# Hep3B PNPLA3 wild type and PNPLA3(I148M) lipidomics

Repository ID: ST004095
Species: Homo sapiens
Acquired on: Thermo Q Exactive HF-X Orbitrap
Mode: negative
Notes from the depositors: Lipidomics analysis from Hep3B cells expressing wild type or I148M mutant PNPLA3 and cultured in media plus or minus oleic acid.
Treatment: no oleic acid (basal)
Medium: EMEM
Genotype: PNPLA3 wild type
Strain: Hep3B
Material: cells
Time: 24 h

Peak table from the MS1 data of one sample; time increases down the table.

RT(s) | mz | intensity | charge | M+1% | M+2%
941 | 530.310 | 3.9e4 | - | - | -
941 | 836.543 | 3.7e4 | - | - | -
942 | 808.667 | 2.4e5 | 1 | 62 | -
942 | 720.576 | 1.7e5 | 1 | 66 | -
942 | 652.589 | 1.4e5 | 1 | 43 | -
942 | 871.663 | 1.2e5 | - | - | -
942 | 810.602 | 1.0e5 | - | - | -
942 | 890.694 | 1.0e5 | 1 | 53 | -
942 | 990.646 | 8.3e4 | 1 | 49 | -
942 | 696.615 | 8.1e4 | - | - | -
942 | 242.994 | 5.2e4 | - | - | -
942 | 749.604 | 4.2e4 | - | - | -
942 | 227.128 | 3.7e4 | - | - | -
943 | 628.544 | 1.4e5 | 1 | 49 | -
943 | 757.647 | 5.0e4 | - | - | -
943 | 748.617 | 4.7e4 | - | - | -
943 | 1164.753 | 4.5e4 | - | - | -
943 | 302.833 | 4.0e4 | - | - | -
943 | 867.633 | 3.8e4 | - | - | -
944 | 815.604 | 2.1e5 | - | - | -
944 | 778.637 | 9.8e4 | - | - | -
944 | 214.428 | 6.7e4 | - | - | -
944 | 754.577 | 6.2e4 | - | - | -
944 | 595.325 | 5.8e4 | - | - | -
944 | 650.517 | 4.8e4 | - | - | -
944 | 387.103 | 3.9e4 | - | - | -
944 | 1017.836 | 3.7e4 | - | - | -
945 | 761.639 | 1.8e5 | 1 | 44 | -
945 | 693.652 | 1.7e5 | 1 | 55 | -
945 | 796.587 | 1.2e5 | - | - | -
945 | 1671.354 | 8.9e4 | - | - | -
945 | 874.667 | 8.8e4 | - | - | -
945 | 780.592 | 6.8e4 | - | - | -
945 | 744.597 | 5.0e4 | - | - | -
945 | 1259.582 | 4.2e4 | - | - | -
946 | 1107.630 | 4.3e4 | - | - | -
947 | 1061.637 | 2.1e5 | 1 | 72 | -
947 | 792.613 | 1.2e5 | - | - | -
947 | 943.711 | 7.1e4 | 1 | 47 | -
947 | 928.673 | 7.1e4 | - | - | -
947 | 909.689 | 6.4e4 | - | - | -
947 | 857.212 | 6.2e4 | - | - | -
947 | 1009.624 | 5.5e4 | - | - | -
947 | 1007.897 | 5.3e4 | 1 | 72 | -
947 | 1077.610 | 4.5e4 | - | - | -
947 | 1051.826 | 4.3e4 | 1 | 75 | -
947 | 333.095 | 3.8e4 | - | - | -
948 | 777.635 | 2.2e5 | - | - | -
948 | 987.633 | 1.9e5 | 1 | 52 | -
948 | 847.647 | 1.0e5 | 1 | 74 | 49
948 | 971.656 | 8.6e4 | 1 | 72 | -
948 | 1670.350 | 8.5e4 | - | - | -
948 | 858.775 | 5.6e4 | - | - | -
948 | 1293.840 | 4.6e4 | 1 | 80 | -
948 | 1738.339 | 4.5e4 | - | - | -
949 | 1055.620 | 1.3e5 | 1 | 50 | -
949 | 1191.594 | 8.5e4 | 1 | 46 | -
949 | 1123.609 | 7.8e4 | 1 | 59 | -
949 | 983.840 | 6.7e4 | 1 | 74 | -
949 | 1197.612 | 5.8e4 | - | - | -
949 | 1103.733 | 5.6e4 | - | - | -
949 | 915.630 | 5.2e4 | - | - | -
949 | 916.646 | 5.1e4 | - | - | -
949 | 875.671 | 4.6e4 | - | - | -
950 | 840.574 | 1.7e5 | 1 | 38 | -
950 | 870.667 | 1.7e5 | - | - | -
950 | 1129.625 | 1.0e5 | 1 | 64 | -
950 | 1039.643 | 7.1e4 | - | - | -
950 | 1672.355 | 5.5e4 | - | - | -
950 | 850.401 | 5.1e4 | - | - | -
950 | 908.562 | 4.7e4 | - | - | -
950 | 779.567 | 8.1e4 | - | - | -
950 | 824.662 | 4.0e4 | - | - | -
950 | 356.144 | 4.0e4 | - | - | -
950 | 243.160 | 4.0e4 | - | - | -
950 | 779.641 | 3.7e4 | - | - | -
951 | 203.060 | 8.5e4 | - | - | -
951 | 941.637 | 8.5e4 | 1 | 72 | -
951 | 1353.860 | 5.8e4 | - | - | -
951 | 670.599 | 5.6e4 | 1 | 58 | -
951 | 1120.774 | 5.1e4 | - | - | -
951 | 865.043 | 5.1e4 | - | - | -
952 | 746.571 | 2.9e5 | 1 | 52 | 14
952 | 738.587 | 1.3e5 | 1 | 37 | -
952 | 1399.868 | 1.3e5 | 1 | 104 | 65
952 | 214.425 | 1.1e5 | - | - | -
952 | 481.332 | 1.1e5 | - | - | -
952 | 1129.747 | 7.8e4 | - | - | -
952 | 211.097 | 6.5e4 | - | - | -
952 | 297.059 | 4.6e4 | - | - | -
952 | 1010.633 | 4.5e4 | - | - | -
952 | 733.619 | 4.5e4 | - | - | -
952 | 302.828 | 4.2e4 | - | - | -
952 | 841.627 | 4.0e4 | - | - | -
953 | 681.579 | 3.0e5 | 1 | 50 | -
953 | 778.563 | 1.9e5 | - | - | -
953 | 691.567 | 1.3e5 | 1 | 57 | -
953 | 1234.764 | 1.2e5 | 1 | 69 | -
953 | 1409.887 | 7.8e4 | 1 | 90 | -
953 | 856.606 | 4.5e4 | - | - | -
953 | 840.619 | 3.6e4 | - | - | -
954 | 818.628 | 2.6e5 | 1 | 48 | 39
954 | 845.647 | 1.3e5 | - | - | -
954 | 1189.766 | 1.3e5 | 1 | 59 | 29
954 | 367.264 | 6.8e4 | - | - | -
954 | 629.443 | 6.3e4 | - | - | -
954 | 1354.865 | 4.8e4 | - | - | -
954 | 748.618 | 3.9e4 | - | - | -
955 | 1198.805 | 1.2e5 | 1 | 68 | -
955 | 964.631 | 1.1e5 | 1 | 46 | -
955 | 236.105 | 6.8e4 | - | - | -
955 | 678.604 | 4.0e4 | - | - | -
955 | 333.095 | 3.7e4 | - | - | -
956 | 811.581 | 1.0e5 | - | - | -
956 | 870.621 | 1.0e5 | 1 | 55 | -
956 | 1222.802 | 8.6e4 | 1 | 72 | -
956 | 716.617 | 4.8e4 | - | - | -
957 | 916.604 | 7.3e4 | - | - | -
957 | 893.648 | 4.1e4 | - | - | -
958 | 1075.884 | 4.8e4 | - | - | -
959 | 917.609 | 5.4e4 | - | - | -
959 | 845.666 | 4.0e4 | - | - | -
959 | 1645.338 | 3.7e4 | - | - | -
960 | 868.645 | 1.5e5 | 1 | 51 | -
960 | 1029.605 | 6.4e4 | 1 | 47 | -
960 | 829.591 | 3.8e4 | - | - | -
961 | 886.655 | 2.7e5 | - | - | -
961 | 967.635 | 2.4e5 | - | - | -
961 | 649.514 | 1.4e5 | - | - | -
961 | 874.631 | 1.2e5 | 1 | 59 | -
961 | 773.644 | 6.3e4 | - | - | -
961 | 969.642 | 5.0e4 | - | - | -
961 | 243.947 | 3.8e4 | - | - | -
961 | 780.593 | 3.8e4 | - | - | -
962 | 862.644 | 1.2e5 | - | - | -
962 | 961.618 | 9.6e4 | 1 | 60 | -
962 | 1103.609 | 5.9e4 | 1 | 72 | -
962 | 750.529 | 3.8e4 | - | - | -
962 | 945.639 | 3.8e4 | - | - | -
962 | 582.881 | 3.6e4 | - | - | -
963 | 1035.622 | 1.3e5 | 1 | 47 | -
963 | 708.577 | 1.1e5 | 1 | 37 | -
963 | 640.589 | 9.9e4 | 1 | 34 | -
963 | 858.629 | 5.2e4 | - | - | -
964 | 918.623 | 2.3e5 | 1 | 54 | -
964 | 778.616 | 1.7e5 | 1 | 51 | -
964 | 888.661 | 5.1e4 | - | - | -
964 | 824.712 | 3.6e4 | - | - | -
965 | 710.626 | 1.0e5 | 1 | 69 | -
965 | 928.626 | 5.8e4 | - | - | -
965 | 1097.591 | 4.6e4 | - | - | -
965 | 1165.579 | 3.7e4 | - | - | -
966 | 772.640 | 1.9e5 | - | - | -
966 | 831.732 | 7.6e4 | - | - | -
966 | 1277.846 | 7.2e4 | 1 | 52 | -
966 | 650.517 | 5.5e4 | - | - | -
966 | 895.663 | 5.0e4 | - | - | -
966 | 887.658 | 1.3e5 | - | - | -
966 | 812.584 | 6.0e4 | - | - | -
966 | 783.615 | 4.5e4 | - | - | -
967 | 883.691 | 1.6e5 | 1 | 59 | -
967 | 968.638 | 1.3e5 | - | - | -
967 | 1004.725 | 9.1e4 | 1 | 82 | -
967 | 937.674 | 7.9e4 | 1 | 43 | -
967 | 821.631 | 6.1e4 | - | - | -
967 | 1519.845 | 5.4e4 | 1 | 94 | -
967 | 1373.842 | 4.2e4 | - | - | -
968 | 668.576 | 1.8e5 | 1 | 54 | 29
968 | 792.586 | 1.6e5 | 1 | 42 | 19
968 | 695.595 | 1.5e5 | 1 | 40 | -
968 | 632.598 | 1.5e5 | 1 | 44 | -
968 | 1337.866 | 1.1e5 | 1 | 77 | 28
968 | 407.169 | 7.8e4 | - | - | -
968 | 760.607 | 5.4e4 | - | - | -
968 | 803.564 | 4.0e4 | - | - | -
969 | 329.233 | 4.4e4 | - | - | -
969 | 829.644 | 3.7e4 | - | - | -
969 | 214.420 | 3.7e4 | - | - | -
969 | 303.913 | 3.6e4 | - | - | -
970 | 808.666 | 1.3e5 | 1 | 57 | -
970 | 776.602 | 1.1e5 | - | - | -
970 | 958.575 | 9.8e4 | 1 | 59 | -
970 | 708.615 | 7.9e4 | 1 | 41 | -
970 | 836.629 | 7.7e4 | - | - | -
970 | 1044.856 | 4.6e4 | 1 | 69 | -
970 | 738.582 | 3.6e4 | - | - | -
971 | 890.589 | 2.7e5 | 1 | 61 | 19
971 | 936.671 | 1.2e5 | - | - | -
971 | 1264.774 | 9.9e4 | 1 | 69 | -
971 | 894.660 | 7.1e4 | - | - | -
971 | 845.650 | 5.1e4 | - | - | -
971 | 990.647 | 4.5e4 | - | - | -
971 | 769.624 | 4.5e4 | - | - | -
971 | 1150.785 | 4.4e4 | - | - | -
971 | 882.622 | 4.3e4 | - | - | -
972 | 657.474 | 9.3e4 | - | - | -
972 | 359.071 | 5.2e4 | - | - | -
972 | 674.484 | 5.2e4 | - | - | -
972 | 952.559 | 4.6e4 | - | - | -
973 | 769.571 | 1.5e5 | - | - | -
